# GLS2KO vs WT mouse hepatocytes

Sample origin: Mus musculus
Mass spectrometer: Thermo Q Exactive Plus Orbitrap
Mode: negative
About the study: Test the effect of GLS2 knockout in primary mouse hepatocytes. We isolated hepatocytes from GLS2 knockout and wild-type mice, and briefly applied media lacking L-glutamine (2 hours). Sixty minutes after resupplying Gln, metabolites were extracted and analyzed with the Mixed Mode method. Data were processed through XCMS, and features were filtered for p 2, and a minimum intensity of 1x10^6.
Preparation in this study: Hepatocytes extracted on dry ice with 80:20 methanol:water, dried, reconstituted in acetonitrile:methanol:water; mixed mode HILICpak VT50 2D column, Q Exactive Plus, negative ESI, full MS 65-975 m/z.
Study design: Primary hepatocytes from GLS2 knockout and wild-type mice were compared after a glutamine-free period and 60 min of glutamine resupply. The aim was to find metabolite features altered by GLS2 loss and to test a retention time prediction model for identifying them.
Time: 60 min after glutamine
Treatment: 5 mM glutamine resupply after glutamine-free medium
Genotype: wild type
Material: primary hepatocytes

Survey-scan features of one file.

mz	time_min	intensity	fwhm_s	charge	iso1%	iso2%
126.2141	6.98	6.8e4	11	-	-	-
145.0507	6.98	4.9e4	22	-	-	-
394.7476	6.99	1.0e5	26	-	-	-
113.1091	6.99	9.7e4	9	-	-	-
348.8147	6.99	9.1e4	13	-	-	-
462.7349	6.99	9.1e4	12	-	-	-
282.8240	6.99	6.6e4	19	-	-	-
470.7665	6.99	6.6e4	10	-	-	-
200.9549	6.99	5.4e4	13	-	-	-
280.8269	7.01	3.3e5	20	-	-	-
346.8176	7.01	2.1e5	13	-	-	-
334.7917	7.01	1.1e5	25	-	-	-
472.7636	7.01	1.1e5	12	-	-	-
540.7504	7.01	8.7e4	10	-	-	-
125.9004	7.01	8.3e4	7	-	-	-
464.7320	7.01	7.5e4	12	-	-	-
402.7793	7.01	7.3e4	11	-	-	-
532.7187	7.01	7.2e4	9	-	-	-
522.6899	7.01	7.0e4	10	-	-	-
512.6615	7.01	6.9e4	10	-	-	-
520.6929	7.01	6.8e4	9	-	-	-
232.8971	7.01	6.6e4	22	-	-	-
474.7606	7.01	6.5e4	12	-	-	-
510.6645	7.01	4.9e4	10	-	-	-
590.6788	7.01	4.8e4	7	-	-	-
460.7376	7.01	4.6e4	7	-	-	-
578.6529	7.01	4.4e4	10	-	-	-
160.9155	7.02	2.6e5	5	-	-	-
218.9654	7.02	2.5e5	11	-	-	-
354.8494	7.02	2.4e5	16	-	-	-
172.9414	7.02	2.1e5	21	-	-	-
123.9022	7.02	1.9e5	7	-	-	-
344.8205	7.02	1.7e5	12	-	-	-
103.9602	7.02	1.6e5	37	-	-	-
414.8051	7.02	1.5e5	12	-	-	-
355.9383	7.02	1.5e5	8	-	-	-
164.8788	7.02	1.5e5	7	-	-	-
103.0635	7.02	1.2e5	9	-	-	-
112.8635	7.02	1.2e5	10	-	-	-
220.9624	7.02	8.6e4	11	-	-	-
186.8608	7.02	8.5e4	33	-	-	-
223.0856	7.02	8.3e4	13	-	-	-
102.8500	7.02	7.8e4	5	-	-	-
92.8365	7.02	7.5e4	4	-	-	-
530.7217	7.02	6.2e4	11	-	-	-
99.0497	7.02	6.1e4	8	-	-	-
368.8724	7.02	5.0e4	7	-	-	-
588.6815	7.02	4.8e4	9	-	-	-
666.6988	7.02	4.5e4	8	-	-	-
105.0638	7.02	4.5e4	4	-	-	-
580.6499	7.02	4.4e4	10	-	-	-
100.9610	7.02	4.4e4	13	-	-	-
538.7532	7.02	4.4e4	12	-	-	-
416.8023	7.04	6.6e4	12	-	-	-
542.7473	7.04	5.6e4	10	-	-	-
125.8992	7.04	5.3e4	7	-	-	-
658.6671	7.04	4.5e4	9	-	-	-
356.8465	7.05	2.7e5	12	-	-	-
290.8557	7.05	2.0e5	14	-	-	-
126.7588	7.05	1.9e5	8	-	-	-
424.8339	7.05	1.7e5	12	-	-	-
490.8240	7.05	1.6e5	14	-	-	-
482.7924	7.05	1.4e5	11	-	-	-
412.8082	7.05	1.3e5	9	-	-	-
480.7953	7.05	1.2e5	10	-	-	-
404.7764	7.05	1.1e5	13	-	-	-
298.8074	7.05	9.8e4	35	-	-	-
618.7698	7.05	9.5e4	10	-	-	-
550.7788	7.05	8.6e4	12	-	-	-
484.7892	7.05	8.2e4	8	-	-	-
358.8435	7.05	8.0e4	11	-	-	-
548.7820	7.05	7.8e4	11	-	-	-
406.7735	7.05	7.1e4	13	-	-	-
598.7104	7.05	5.7e4	9	-	-	-
668.6961	7.05	4.9e4	9	-	-	-
184.8637	7.07	2.3e5	42	-	-	-
422.8369	7.07	1.9e5	12	-	-	-
300.8847	7.07	9.2e4	19	-	-	-
608.7389	7.07	7.0e4	11	-	-	-
254.8174	7.07	6.1e4	7	-	-	-
197.8080	7.07	5.9e4	6	-	-	-
676.7298	7.07	5.5e4	9	-	-	-
686.7584	7.07	5.5e4	11	-	-	-
552.7760	7.07	5.1e4	10	-	-	-
426.8310	7.07	5.1e4	13	-	-	-
113.0028	7.07	5.0e4	7	-	-	-
610.7380	7.07	4.9e4	8	-	-	-
600.7074	7.07	4.4e4	8	-	-	-
616.7727	7.11	5.3e4	11	-	-	-
494.8178	7.11	4.4e4	15	-	-	-
366.8754	7.12	2.8e5	16	-	-	-
500.8527	7.12	2.8e5	12	1	8	-
371.9332	7.12	2.0e5	11	-	-	-
492.8210	7.12	1.3e5	15	-	-	-
160.9155	7.12	1.2e5	6	-	-	-
558.8128	7.12	1.2e5	13	-	-	-
560.8096	7.12	1.1e5	13	-	-	-
628.7984	7.12	9.4e4	11	-	-	-
694.7902	7.12	8.7e4	11	1	20	97
626.8014	7.12	8.2e4	13	1	17	-
